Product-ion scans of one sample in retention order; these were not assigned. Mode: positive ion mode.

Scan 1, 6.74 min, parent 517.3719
m (4-15%): m/z 82.9455; 104.0764; 118.9552; 120.0826; 136.0512; 166.0598; 184.8898; 217.0445; 234.9727; 281.0528; 287.2094; 291.1629; 292.2750; 327.1101; 349.1964; 361.7641; 515.2700
vs (>50%): m/z 517.3698

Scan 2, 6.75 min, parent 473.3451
m (4-15%): m/z 80.9454; 106.0865; 111.1143; 153.1282; 190.2201; 204.9933; 215.0589; 256.0317; 262.1132; 264.1603; 287.1116; 325.1219; 337.1774; 363.1626; 417.1687; 461.1251
s (15-50%): m/z 266.2798
vs (>50%): m/z 473.3448

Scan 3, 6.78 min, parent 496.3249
m (4-15%): m/z 83.0609; 83.0840; 97.1025; 152.1287; 193.0309; 202.0157; 226.9535; 307.1562; 321.1707; 355.2390; 394.9301; 419.0944; 478.3623; 493.2163; 494.4916
s (15-50%): m/z 90.9745; 184.0741
vs (>50%): m/z 496.3309

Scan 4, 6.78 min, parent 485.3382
s (15-50%): m/z 228.0506; 360.7554; 373.2307
vs (>50%): m/z 97.0764; 129.0970; 158.9617; 210.0653; 216.0567; 317.1997; 327.2304; 353.1750; 372.3103; 378.3027; 402.2942; 416.2151; 437.4027; 447.2991; 448.2693

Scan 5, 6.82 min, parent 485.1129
m (4-15%): m/z 123.1161; 130.0949; 200.0650; 200.9476; 216.9246; 297.7629; 306.8947
s (15-50%): m/z 163.1174; 184.8792; 240.2261; 240.8549; 341.0511; 423.1746; 425.2717; 437.2740; 441.3290; 466.3828
vs (>50%): m/z 485.1112

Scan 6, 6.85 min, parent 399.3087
m (4-15%): m/z 102.8567; 119.0878; 122.0672; 138.0925; 156.0135; 164.0715; 182.8929; 214.1321; 217.0886; 252.8347; 257.1569; 260.1694; 296.2907; 351.2852; 357.2293
s (15-50%): m/z 120.0824; 121.0625
vs (>50%): m/z 399.3062

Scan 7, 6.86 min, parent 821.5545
w (<4%): m/z 272.1607; 347.2059
m (4-15%): m/z 86.0953; 124.9992; 185.0759; 206.1069; 278.1728; 305.9951; 431.2851; 555.3052; 642.5772; 643.5582; 766.5747; 767.5758; 799.6716; 817.6808
vs (>50%): m/z 184.0735; 821.5509

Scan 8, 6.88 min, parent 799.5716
w (<4%): m/z 86.0959; 124.9995
m (4-15%): m/z 185.0782; 373.2771
s (15-50%): m/z 355.2640; 356.2687
vs (>50%): m/z 184.0737

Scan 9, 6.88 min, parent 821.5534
m (4-15%): m/z 86.0953; 125.0059; 185.0761; 195.0626; 209.0769; 211.0996; 275.2058; 305.9846; 407.2038; 422.8726; 640.6106; 642.5762; 643.5776; 757.8763; 766.5718; 767.5726
vs (>50%): m/z 184.0728; 821.5498

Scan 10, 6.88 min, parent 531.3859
m (4-15%): m/z 90.9777; 95.0153; 107.9633; 182.1104; 190.9306; 284.2675; 284.9604; 293.3008; 311.2961; 312.9847; 314.9668; 384.1901; 398.2578; 406.2068; 426.1005; 505.2285; 529.3673
vs (>50%): m/z 531.3870

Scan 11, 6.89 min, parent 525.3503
w (<4%): m/z 155.0099; 240.2711; 311.2151; 316.2014; 455.2035; 477.1748
m (4-15%): m/z 104.1092; 179.0361; 184.8884; 190.9716; 233.0920; 252.8692; 254.8735; 283.2666; 299.1241; 391.3255; 522.5920
vs (>50%): m/z 525.3500

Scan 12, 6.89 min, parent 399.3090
m (4-15%): m/z 123.1151; 145.1007; 146.0700; 163.1521; 186.0747; 211.9022; 229.0353; 247.1693; 251.1817; 257.1230; 269.7844; 339.2396; 351.2879; 397.1733
s (15-50%): m/z 252.2655; 253.2754; 298.2763
vs (>50%): m/z 399.3063

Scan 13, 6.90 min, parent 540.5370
m (4-15%): m/z 81.0679; 102.0937; 137.0627; 283.2691; 363.1971
s (15-50%): m/z 104.1092; 137.1325; 173.0696; 176.0656; 184.8839; 200.9541; 256.2623; 257.2663; 284.3000; 312.2945; 537.2618
vs (>50%): m/z 311.2940; 540.5394

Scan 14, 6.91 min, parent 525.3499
m (4-15%): m/z 81.0319; 87.0437; 104.1079; 125.0221; 128.9541; 196.0717; 209.0778; 236.2306; 251.1346; 315.1841; 347.8806; 522.3810; 522.6011; 523.3078
s (15-50%): m/z 283.2635; 286.8188; 366.3147
vs (>50%): m/z 525.3528

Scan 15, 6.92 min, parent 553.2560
w (<4%): m/z 80.9465; 198.9729; 216.9841; 257.0955; 264.2897; 339.1851; 353.2758; 379.1729; 551.3431
m (4-15%): m/z 83.0603; 224.0916; 311.2954; 354.2703; 419.1898; 437.2605; 550.6358; 551.6382
vs (>50%): m/z 553.2557

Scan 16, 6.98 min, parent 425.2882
s (15-50%): m/z 90.9765; 95.0853; 161.0212; 184.8927; 185.1333; 201.0526; 209.1895; 215.0472; 249.1894; 270.9426; 301.1670; 324.1577; 356.2608; 373.2659; 420.9769; 423.3556
vs (>50%): m/z 186.9473; 315.1211

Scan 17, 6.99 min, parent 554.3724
w (<4%): m/z 97.0627; 175.1392; 198.9760; 216.9288; 256.2618; 280.2626; 331.1777; 358.1595; 362.8764; 385.1139; 552.6730
m (4-15%): m/z 80.9463; 226.9463; 312.2907; 552.3630
s (15-50%): m/z 283.2602; 311.2943
vs (>50%): m/z 554.3727

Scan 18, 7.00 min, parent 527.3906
m (4-15%): m/z 125.0933; 169.0292; 197.0433; 205.1980; 213.1034; 219.1004; 239.1247; 264.2668; 283.2604; 315.1273; 332.8064; 386.2233; 419.2152; 433.2876; 509.1396
s (15-50%): m/z 90.9775; 325.2167
vs (>50%): m/z 527.3867

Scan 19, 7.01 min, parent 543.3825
m (4-15%): m/z 122.0561; 247.1476; 272.7970; 389.2457; 478.3194; 501.1687
s (15-50%): m/z 158.9641; 184.8872; 200.1090; 277.1378; 283.2625; 287.0826; 301.1127; 311.2973; 312.3311; 357.1491; 541.5380
vs (>50%): m/z 200.9508

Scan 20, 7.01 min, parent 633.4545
m (4-15%): m/z 90.9745; 135.0046; 164.1019; 185.8934; 228.1950; 232.0128; 264.2611; 301.2166; 362.8484; 393.2107; 417.3049; 455.3166; 469.3635; 528.3148; 578.9282
s (15-50%): m/z 158.9643; 226.9514
vs (>50%): m/z 633.4554

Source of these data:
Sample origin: Flavonifractor plautii
Acquired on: maXis
Preparation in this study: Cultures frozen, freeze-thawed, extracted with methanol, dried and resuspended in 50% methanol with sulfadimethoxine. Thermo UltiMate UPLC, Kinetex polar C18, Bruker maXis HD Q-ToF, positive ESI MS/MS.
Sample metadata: method: polar C18 reverse phase, positive ESI, maXis Q-ToF; medium: fecal culture medium with bile salts; time: 72 h anaerobic incubation; extract: methanol; material: bacterial culture; strain: Clostridium orbiscindens 1_3_50AFAA
Title: Human-associated bacteria cultured with bile acids
